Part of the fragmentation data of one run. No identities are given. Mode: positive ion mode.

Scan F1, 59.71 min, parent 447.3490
100.092 <1>
149.023 <100>
167.033 <2>
182.183 <1>
439.467 <2>

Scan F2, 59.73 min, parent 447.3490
83.068 <1>
85.086 <20>
99.062 <14>
141.059 <78>
149.014 <6>
287.049 <2>
289.090 <100>
307.204 <33>
431.228 <5>

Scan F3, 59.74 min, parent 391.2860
95.086 <1>
149.023 <100>
167.034 <9>
292.300 <16>
293.303 <21>

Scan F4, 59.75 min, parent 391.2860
71.060 <11>
113.098 <29>
148.998 <100>
167.005 <20>
261.155 <17>
277.755 <2>
279.181 <91>

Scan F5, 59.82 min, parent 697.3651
221.227 <1>
305.346 <18>
322.095 <1>
323.360 <100>
324.236 <1>
340.061 <25>
677.672 <1>
678.618 <3>
679.777 <14>
680.421 <59>

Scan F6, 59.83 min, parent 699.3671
179.213 <2>
222.205 <2>
255.302 <2>
305.341 <12>
323.272 <77>
324.326 <32>
325.333 <46>
340.045 <22>
341.083 <15>
342.031 <19>
679.282 <4>
680.657 <11>
681.750 <19>
682.383 <100>

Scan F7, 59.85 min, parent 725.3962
361.235 <10>
362.271 <12>
364.323 <36>
365.329 <20>
441.392 <5>
600.583 <56>
601.630 <21>
605.670 <13>
627.593 <100>
666.560 <44>
681.548 <61>
682.579 <28>
706.624 <6>
707.642 <17>

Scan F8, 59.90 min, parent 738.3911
183.996 <25>
361.390 <37>
378.329 <100>
400.349 <11>
597.634 <19>
614.641 <54>
640.697 <7>
663.652 <10>
679.701 <13>
680.667 <7>
695.621 <98>
703.705 <9>
720.685 <40>
721.717 <11>

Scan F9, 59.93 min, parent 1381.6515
560.716 <14>
730.271 <8>
795.857 <7>
812.974 <9>
843.531 <7>
962.778 <11>
1015.014 <11>
1015.962 <72>
1016.957 <25>
1097.120 <12>
1177.988 <100>
1178.962 <37>
1184.559 <7>
1321.634 <11>

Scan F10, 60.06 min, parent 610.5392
149.045 <38>
221.084 <55>
239.095 <21>
255.233 <15>
266.999 <24>
281.051 <40>
283.263 <100>
285.009 <79>
299.062 <35>
311.294 <16>
344.977 <12>
355.070 <71>
400.984 <32>
418.995 <11>

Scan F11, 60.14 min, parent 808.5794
125.000 <2>
146.982 <25>
184.073 <100>
345.176 <1>
467.253 <1>
481.170 <1>
499.180 <1>
603.535 <15>
625.516 <45>
626.521 <1>
749.508 <27>
808.582 <19>

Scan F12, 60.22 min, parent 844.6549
184.008 <13>
605.727 <1>
659.751 <100>
661.682 <1>
703.799 <3>
721.685 <1>
784.670 <3>
785.703 <16>
786.749 <20>
801.710 <6>
826.830 <4>

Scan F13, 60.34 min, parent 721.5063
184.011 <100>
185.003 <15>
186.062 <4>
371.078 <89>
479.510 <2>
480.469 <2>
579.024 <1>
579.689 <6>
580.650 <42>
597.629 <3>
606.699 <2>
702.887 <1>
703.813 <4>
704.792 <2>

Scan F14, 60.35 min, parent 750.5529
183.979 <100>
184.975 <28>
361.267 <11>
364.258 <43>
387.388 <12>
390.276 <46>
392.384 <13>
607.615 <40>
608.685 <27>
609.641 <99>
625.739 <16>
626.700 <47>
707.695 <29>
732.678 <15>

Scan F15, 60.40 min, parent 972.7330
264.316 <2>
390.128 <1>
612.868 <3>
629.840 <2>
630.785 <56>
648.673 <10>
790.892 <2>
792.824 <7>
810.826 <4>
892.286 <2>
912.713 <1>
913.921 <3>
954.862 <100>
964.753 <1>

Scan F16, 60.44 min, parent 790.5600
125.000 <7>
167.980 <9>
184.073 <100>
185.077 <24>
185.990 <5>
186.078 <16>
262.253 <9>
264.268 <4>
329.243 <4>
441.237 <8>
443.252 <4>
506.262 <7>
508.277 <4>
747.491 <4>

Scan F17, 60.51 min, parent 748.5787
184.004 <32>
185.008 <1>
364.288 <1>
605.661 <10>
606.737 <21>
607.628 <100>
608.246 <2>
624.674 <1>

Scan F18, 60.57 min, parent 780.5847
184.020 <2>
387.296 <12>
388.327 <19>
389.336 <15>
390.315 <22>
391.394 <9>
392.323 <51>
393.325 <62>
394.306 <32>
599.697 <4>
639.630 <100>
721.551 <12>
761.792 <4>
762.679 <19>

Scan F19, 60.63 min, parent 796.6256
184.063 <72>
185.044 <3>
613.705 <9>
654.875 <3>
655.741 <100>
737.661 <53>
752.704 <1>

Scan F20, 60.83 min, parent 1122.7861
264.316 <2>
353.200 <1>
519.286 <1>
600.667 <4>
618.814 <63>
636.786 <9>
780.750 <10>
798.859 <4>
940.029 <2>
942.960 <14>
960.126 <4>
960.877 <9>
1104.894 <100>
1106.059 <2>

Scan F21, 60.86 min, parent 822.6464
184.043 <36>
185.023 <3>
639.675 <8>
681.744 <100>
763.673 <37>

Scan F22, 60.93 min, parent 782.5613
125.000 <3>
146.982 <44>
184.073 <100>
264.268 <6>
391.319 <2>
392.323 <3>
393.327 <2>
467.253 <2>
577.518 <24>
598.553 <7>
599.499 <31>
722.546 <2>
723.485 <8>
782.564 <3>

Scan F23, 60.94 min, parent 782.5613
184.008 <9>
365.399 <1>
390.328 <4>
391.345 <7>
392.351 <5>
393.355 <3>
599.617 <18>
602.719 <4>
620.810 <2>
640.754 <2>
641.686 <9>
722.746 <18>
723.632 <100>
764.721 <3>

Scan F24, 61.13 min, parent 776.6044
184.013 <100>
185.018 <26>
186.002 <9>
385.299 <22>
390.381 <4>
392.329 <62>
591.665 <27>
635.562 <8>
651.730 <12>
652.674 <17>
653.731 <3>
732.644 <4>
733.640 <35>
758.607 <12>

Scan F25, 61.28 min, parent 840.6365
183.987 <100>
184.992 <23>
186.035 <9>
655.678 <67>
657.631 <2>
717.656 <2>
753.666 <3>
763.510 <2>
780.620 <2>
781.648 <22>
782.775 <8>
793.669 <7>
822.609 <5>
823.789 <2>

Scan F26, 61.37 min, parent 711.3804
337.362 <100>
340.024 <25>
563.708 <4>
564.676 <54>
565.660 <15>
580.876 <3>
585.680 <4>
586.614 <37>
587.702 <15>
653.819 <3>
665.706 <4>
692.726 <7>
693.831 <19>
694.458 <50>

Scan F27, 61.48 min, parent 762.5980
184.019 <100>
185.018 <12>
186.015 <2>
294.327 <10>
295.320 <4>
296.368 <1>
524.516 <1>

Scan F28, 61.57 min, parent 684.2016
149.045 <33>
221.084 <49>
223.064 <8>
225.043 <33>
239.095 <19>
281.051 <20>
285.010 <23>
299.062 <17>
341.018 <100>
355.070 <76>
359.029 <96>
400.985 <18>
429.089 <44>
475.003 <8>

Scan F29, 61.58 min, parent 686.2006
149.045 <100>
221.084 <75>
225.043 <75>
281.051 <28>
285.010 <51>
287.007 <30>
299.062 <27>
341.018 <85>
342.018 <52>
343.016 <85>
357.068 <28>
359.028 <85>
360.029 <51>
361.026 <88>

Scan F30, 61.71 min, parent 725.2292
95.085 <8>
112.902 <5>
146.982 <100>
164.008 <6>
184.074 <86>
185.077 <32>
186.077 <47>
187.081 <8>
361.276 <10>
542.489 <35>
579.533 <24>
600.527 <6>
601.518 <16>
666.485 <15>

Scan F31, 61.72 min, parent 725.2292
184.053 <5>
185.032 <5>
361.313 <12>
364.332 <38>
365.391 <14>
579.762 <13>
600.651 <31>
601.618 <100>
627.721 <11>
666.614 <29>
681.576 <9>
682.576 <5>
706.643 <8>
707.657 <13>

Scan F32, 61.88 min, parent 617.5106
599.675 <100>

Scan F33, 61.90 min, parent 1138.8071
632.782 <15>
633.823 <32>
634.778 <37>
650.643 <3>
651.845 <7>
652.799 <7>
795.818 <5>
796.974 <8>
813.960 <3>
814.907 <4>
958.044 <5>
959.026 <13>
976.731 <19>
1120.933 <100>

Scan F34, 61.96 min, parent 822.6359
184.021 <100>
184.945 <3>
510.595 <2>
639.732 <3>
642.787 <2>
681.710 <10>
762.723 <5>
763.693 <15>

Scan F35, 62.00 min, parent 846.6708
183.971 <13>
464.478 <6>
490.489 <2>
661.710 <100>
662.482 <3>
663.690 <3>
705.640 <9>
723.713 <5>
748.807 <1>
786.754 <6>
787.691 <34>
788.761 <18>
803.689 <13>
828.828 <3>

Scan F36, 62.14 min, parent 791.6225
125.000 <4>
184.073 <100>
185.077 <30>
186.078 <17>
187.081 <2>

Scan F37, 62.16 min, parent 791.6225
184.016 <100>
185.030 <32>
186.046 <14>
187.020 <1>
526.482 <1>
731.627 <2>
732.775 <1>
747.707 <3>
748.704 <4>

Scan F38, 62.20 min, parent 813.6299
183.986 <100>
184.990 <10>
185.941 <1>
607.712 <1>
627.594 <1>
628.650 <4>
629.655 <10>
630.621 <3>
752.624 <12>
753.618 <72>
754.602 <19>
794.735 <4>
795.740 <5>

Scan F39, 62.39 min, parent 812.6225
184.028 <37>
184.984 <2>
627.688 <3>
628.690 <15>
629.664 <5>
650.796 <2>
671.835 <1>
751.799 <10>
752.667 <100>
753.618 <31>
793.823 <3>
794.790 <3>

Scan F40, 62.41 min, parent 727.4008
333.404 <28>
334.401 <15>
335.415 <17>
340.038 <17>
341.048 <11>
342.052 <25>
351.400 <100>
352.424 <46>
353.425 <66>
602.684 <6>
667.702 <5>
708.535 <7>
709.840 <33>
710.504 <72>

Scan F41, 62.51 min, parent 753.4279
361.359 <15>
362.342 <10>
364.372 <10>
392.376 <57>
393.382 <48>
414.353 <15>
612.714 <9>
627.729 <8>
628.673 <62>
629.685 <33>
709.638 <100>
710.659 <52>
734.753 <8>
735.815 <20>

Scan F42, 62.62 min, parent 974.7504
102.908 <5>
126.868 <5>
184.074 <41>
224.979 <24>
265.989 <12>
266.989 <100>
308.664 <6>
336.809 <5>
342.670 <6>
428.387 <5>
550.240 <6>
648.924 <5>
730.396 <6>
805.812 <6>

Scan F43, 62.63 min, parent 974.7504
614.698 <3>
632.759 <72>
633.671 <1>
650.731 <10>
794.857 <3>
810.866 <1>
812.796 <3>
956.889 <100>
957.886 <2>

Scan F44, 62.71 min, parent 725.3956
237.294 <2>
333.398 <29>
340.026 <29>
349.949 <1>
351.411 <100>
365.386 <1>
601.752 <6>
666.536 <2>
681.803 <1>
706.322 <3>
707.384 <8>
708.409 <42>

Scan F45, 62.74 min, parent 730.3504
95.085 <4>
97.101 <2>
109.101 <3>
111.117 <2>
121.101 <4>
135.117 <5>
149.132 <3>
184.073 <32>
247.242 <2>
265.253 <4>
294.315 <13>
339.289 <100>
367.320 <3>
392.292 <13>

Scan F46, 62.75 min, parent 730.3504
184.032 <2>
339.372 <21>
364.366 <2>
392.372 <100>
712.723 <13>

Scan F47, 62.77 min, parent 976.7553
632.744 <10>
633.733 <20>
634.696 <39>
650.650 <3>
651.761 <3>
652.761 <12>
694.557 <2>
796.798 <2>
835.787 <2>
891.807 <2>
918.584 <3>
940.547 <3>
958.808 <100>
959.875 <4>

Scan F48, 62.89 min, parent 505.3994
95.085 <100>
97.101 <61>
109.101 <97>
111.117 <43>
123.117 <97>
137.059 <57>
137.133 <51>
152.113 <31>
163.016 <75>
260.747 <34>
283.319 <65>
285.853 <35>
446.274 <92>
447.286 <80>

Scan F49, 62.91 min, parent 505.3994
109.088 <8>
137.111 <7>
205.193 <6>
223.159 <7>
445.318 <17>
446.454 <14>
447.504 <17>
455.687 <8>
459.691 <11>
469.563 <11>
486.668 <6>
487.673 <100>
488.541 <12>
497.163 <17>

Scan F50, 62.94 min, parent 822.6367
184.040 <100>
184.831 <2>
510.507 <2>
638.823 <1>
639.706 <5>
681.682 <10>
699.812 <1>
762.779 <26>
763.727 <50>
779.706 <16>

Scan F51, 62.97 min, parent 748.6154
184.037 <100>
184.985 <21>
186.022 <8>
364.297 <7>
385.353 <2>
605.733 <2>
606.751 <3>
607.677 <32>
624.688 <5>
730.656 <3>

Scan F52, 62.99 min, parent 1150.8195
498.700 <26>
611.697 <25>
788.857 <32>
796.996 <30>
811.125 <34>
867.349 <25>
894.937 <44>
936.371 <67>
1073.389 <21>
1092.447 <66>
1093.054 <31>
1132.461 <88>
1133.135 <100>
1134.357 <41>

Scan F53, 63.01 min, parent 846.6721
184.046 <19>
464.473 <3>
490.574 <2>
504.526 <2>
661.764 <100>
663.815 <3>
705.813 <8>
723.634 <4>
786.764 <11>
787.729 <41>
788.772 <10>
803.812 <9>
828.758 <6>
829.905 <2>

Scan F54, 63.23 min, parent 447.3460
83.073 <2>
85.056 <21>
99.066 <16>
139.837 <1>
141.060 <82>
148.953 <6>
166.987 <1>
289.115 <100>
307.220 <36>
429.370 <5>
431.001 <5>

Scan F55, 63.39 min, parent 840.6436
184.008 <100>
184.988 <3>
576.607 <2>
655.706 <25>
657.668 <2>
699.696 <2>
753.760 <3>
763.732 <3>
780.833 <4>
781.716 <13>
782.723 <9>
793.728 <8>
822.928 <3>
831.654 <2>

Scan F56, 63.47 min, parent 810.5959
184.040 <4>
392.375 <1>
393.402 <1>
605.717 <1>
626.904 <1>
627.697 <20>
751.008 <12>
751.659 <100>
752.308 <3>

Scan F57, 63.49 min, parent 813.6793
184.004 <100>
184.997 <4>
627.846 <2>
628.682 <6>
629.637 <8>
630.741 <2>
672.759 <2>
752.714 <8>
753.621 <52>
754.611 <13>
794.842 <2>
795.776 <17>

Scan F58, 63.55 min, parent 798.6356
183.978 <100>
184.970 <7>
186.013 <1>
591.696 <3>
614.606 <1>
615.630 <4>
656.816 <2>
657.676 <22>
737.546 <2>
738.629 <13>
739.615 <23>
754.727 <4>
755.638 <6>
780.756 <2>

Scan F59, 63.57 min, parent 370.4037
309.257 <2>
310.317 <2>
311.298 <2>
352.429 <100>
355.126 <8>

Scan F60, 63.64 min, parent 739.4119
251.224 <2>
291.318 <2>
340.020 <26>
347.353 <31>
363.403 <1>
365.377 <100>
608.663 <3>
614.670 <3>
615.654 <3>
679.629 <2>
680.744 <3>
720.650 <4>
721.833 <19>
722.487 <33>

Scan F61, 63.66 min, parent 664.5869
184.073 <9>
309.280 <11>
310.282 <7>
311.294 <8>
352.392 <9>
439.201 <7>
440.206 <31>
441.210 <25>
495.267 <18>
496.268 <66>
497.272 <100>
531.210 <5>
552.335 <8>
553.335 <22>

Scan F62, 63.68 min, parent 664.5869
271.182 <5>
289.201 <17>
290.314 <20>
341.336 <96>
342.312 <97>
363.305 <12>
364.335 <9>
553.342 <10>
607.664 <5>
608.529 <20>
609.463 <100>
630.641 <47>
647.826 <32>
648.670 <100>

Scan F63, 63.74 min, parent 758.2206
149.045 <39>
184.073 <100>
221.084 <29>
225.043 <19>
239.095 <11>
281.051 <56>
285.010 <9>
299.062 <52>
341.018 <40>
344.976 <11>
355.070 <31>
359.029 <38>
415.037 <37>
429.088 <11>

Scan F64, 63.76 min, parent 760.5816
184.040 <100>
281.085 <22>
282.085 <9>
283.090 <12>
299.062 <7>
301.075 <4>
343.097 <4>
355.120 <4>
429.195 <10>
430.200 <7>
431.185 <15>
503.224 <13>
504.264 <12>
505.225 <31>

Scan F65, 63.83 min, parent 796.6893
184.043 <6>
264.292 <48>
265.250 <34>
266.224 <3>
369.432 <2>
603.717 <5>
615.071 <29>
615.791 <100>
616.673 <30>
617.693 <16>
618.689 <5>
632.797 <7>
633.714 <31>
634.684 <8>

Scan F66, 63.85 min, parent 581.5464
123.033 <6>
137.032 <7>
151.143 <5>
165.086 <4>
239.208 <37>
240.199 <27>
249.301 <6>
250.226 <5>
257.262 <5>
267.264 <27>
268.281 <23>
313.273 <64>
562.694 <6>
563.629 <100>

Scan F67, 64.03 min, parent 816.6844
183.979 <100>
184.988 <26>
185.983 <16>
186.991 <2>
631.695 <8>
633.655 <1>
675.684 <4>
692.663 <1>
757.527 <12>
758.399 <2>
773.659 <2>
796.694 <2>
798.172 <3>
798.800 <23>

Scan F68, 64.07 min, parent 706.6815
184.018 <73>
453.421 <1>
494.531 <1>
537.743 <1>
565.705 <14>
579.547 <5>
580.551 <17>
630.838 <75>
648.696 <100>
650.446 <4>
661.836 <2>
672.057 <2>
688.877 <9>
689.857 <7>

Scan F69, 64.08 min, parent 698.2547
147.066 <11>
149.045 <64>
167.056 <10>
207.033 <19>
209.012 <6>
221.085 <100>
225.043 <89>
227.022 <3>
239.095 <37>
281.051 <42>
285.010 <5>
295.103 <10>
299.062 <37>
355.070 <7>

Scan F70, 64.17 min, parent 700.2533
149.045 <92>
167.055 <17>
207.032 <20>
221.084 <100>
222.085 <31>
223.081 <34>
225.043 <98>
226.043 <29>
227.039 <33>
239.095 <41>
281.051 <38>
283.048 <20>
299.062 <31>
301.059 <20>

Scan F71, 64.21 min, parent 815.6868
183.995 <100>
184.981 <22>
185.983 <6>
674.688 <4>
796.966 <2>
797.775 <22>

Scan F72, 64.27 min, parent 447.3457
85.068 <21>
99.039 <17>
141.041 <73>
148.964 <7>
167.000 <1>
289.090 <100>
307.174 <34>
429.432 <3>
430.414 <1>
431.140 <5>

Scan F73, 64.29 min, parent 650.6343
342.414 <5>
366.379 <2>
394.395 <2>
558.593 <3>
592.668 <5>
593.542 <2>
594.548 <4>
595.371 <2>
605.711 <5>
614.694 <3>
618.766 <2>
632.700 <100>
633.669 <19>
641.575 <2>

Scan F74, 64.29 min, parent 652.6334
95.085 <2>
97.101 <1>
109.101 <2>
254.283 <1>
266.284 <22>
284.295 <42>
302.305 <6>
368.388 <22>
616.639 <8>
622.593 <2>
634.649 <100>

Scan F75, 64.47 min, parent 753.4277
277.344 <1>
340.022 <22>
361.403 <31>
379.390 <100>
628.732 <1>
734.937 <3>
735.908 <9>
736.558 <26>

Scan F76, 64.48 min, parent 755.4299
340.049 <22>
341.104 <12>
342.062 <19>
362.448 <16>
363.441 <23>
379.416 <100>
381.458 <72>
392.460 <4>
614.777 <3>
695.604 <12>
735.973 <3>
736.647 <6>
737.626 <28>
738.529 <60>

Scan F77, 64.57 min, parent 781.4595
183.943 <14>
389.341 <28>
390.364 <16>
392.288 <71>
393.318 <35>
413.340 <17>
420.428 <20>
421.389 <17>
721.547 <100>
722.572 <67>
737.608 <86>
738.668 <51>
762.735 <14>
763.717 <21>

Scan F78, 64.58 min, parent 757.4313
183.956 <19>
342.034 <5>
363.378 <15>
379.310 <14>
380.465 <14>
381.447 <31>
383.450 <6>
573.623 <5>
640.762 <6>
697.541 <100>
698.621 <40>
738.740 <11>
739.705 <29>
740.573 <24>

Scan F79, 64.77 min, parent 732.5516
184.020 <100>
184.871 <1>
340.385 <1>
341.414 <3>
364.360 <12>
369.369 <3>
392.335 <19>
393.336 <3>
394.436 <2>
420.443 <15>
591.722 <18>
713.769 <2>
714.767 <14>
715.573 <3>

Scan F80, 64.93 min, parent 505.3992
151.114 <7>
337.317 <9>
379.443 <8>
407.131 <8>
417.449 <7>
421.518 <8>
443.442 <6>
445.448 <11>
446.395 <8>
447.451 <10>
459.477 <5>
487.458 <100>
488.299 <13>
496.972 <21>

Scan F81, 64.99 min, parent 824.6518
184.011 <100>
185.012 <5>
510.562 <1>
546.500 <1>
641.647 <11>
683.670 <18>
742.468 <1>
765.606 <63>
766.656 <1>
781.663 <11>
794.810 <3>
806.786 <3>
807.800 <1>
815.876 <3>

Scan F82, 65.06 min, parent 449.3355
95.085 <42>
128.054 <21>
149.024 <52>
150.026 <51>
186.015 <24>
224.081 <24>
233.144 <29>
234.214 <25>
275.068 <21>
279.867 <22>
293.826 <23>
350.378 <61>
351.381 <100>
382.380 <24>

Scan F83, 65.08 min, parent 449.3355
85.035 <13>
99.109 <23>
141.059 <43>
142.114 <30>
289.128 <19>
290.167 <53>
291.214 <52>
308.257 <14>
309.296 <27>
365.421 <25>
413.410 <12>
419.239 <12>
431.426 <100>
432.230 <15>

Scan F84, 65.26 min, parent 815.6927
183.989 <100>
184.978 <16>
185.990 <4>
674.704 <1>
796.943 <1>
797.791 <21>

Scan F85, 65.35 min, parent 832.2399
149.045 <32>
184.073 <17>
221.084 <45>
225.043 <19>
239.095 <18>
281.051 <41>
285.009 <23>
299.062 <38>
341.017 <23>
344.977 <9>
355.070 <100>
359.028 <22>
400.984 <12>
415.036 <24>

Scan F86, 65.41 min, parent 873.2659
183.963 <47>
490.541 <11>
491.571 <6>
506.397 <5>
599.502 <8>
687.758 <42>
688.798 <31>
812.486 <18>
813.634 <100>
814.651 <40>
835.830 <5>
837.956 <6>
854.944 <39>
855.866 <16>

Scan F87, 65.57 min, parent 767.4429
184.090 <12>
340.040 <20>
375.454 <44>
393.432 <100>
625.589 <4>
626.623 <36>
669.599 <9>
707.594 <37>
708.662 <23>
711.653 <14>
724.655 <6>
748.788 <8>
749.820 <23>
750.622 <32>

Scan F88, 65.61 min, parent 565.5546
113.053 <12>
127.115 <16>
141.048 <16>
155.150 <24>
183.202 <19>
197.137 <18>
239.197 <18>
253.196 <44>
281.323 <12>
291.353 <46>
297.252 <48>
309.294 <100>
537.692 <13>
547.615 <30>

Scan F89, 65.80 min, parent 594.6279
239.237 <60>
254.283 <21>
267.268 <100>
295.300 <85>
300.326 <7>
310.310 <17>
311.313 <14>
323.330 <45>
373.029 <5>
451.851 <5>
532.539 <5>
536.577 <36>
568.440 <5>
576.606 <76>

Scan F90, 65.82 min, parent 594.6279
239.276 <8>
267.337 <38>
268.288 <4>
269.256 <4>
272.323 <4>
295.312 <36>
328.409 <10>
381.366 <4>
437.469 <5>
534.662 <4>
536.716 <50>
559.684 <14>
576.705 <81>
577.650 <100>

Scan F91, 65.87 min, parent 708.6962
407.424 <4>
409.457 <19>
411.473 <5>
575.679 <3>
603.775 <17>
607.498 <3>
632.740 <66>
648.801 <3>
650.732 <100>
652.833 <8>
663.654 <57>
690.833 <12>
691.841 <7>
708.696 <15>

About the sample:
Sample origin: Homo sapiens
Mass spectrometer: LTQ Orbitrap Velos
Method: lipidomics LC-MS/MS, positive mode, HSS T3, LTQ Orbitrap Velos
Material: primary lung fibroblasts
Treatment: icMERS-CoV infection
Time: 36 h
Project: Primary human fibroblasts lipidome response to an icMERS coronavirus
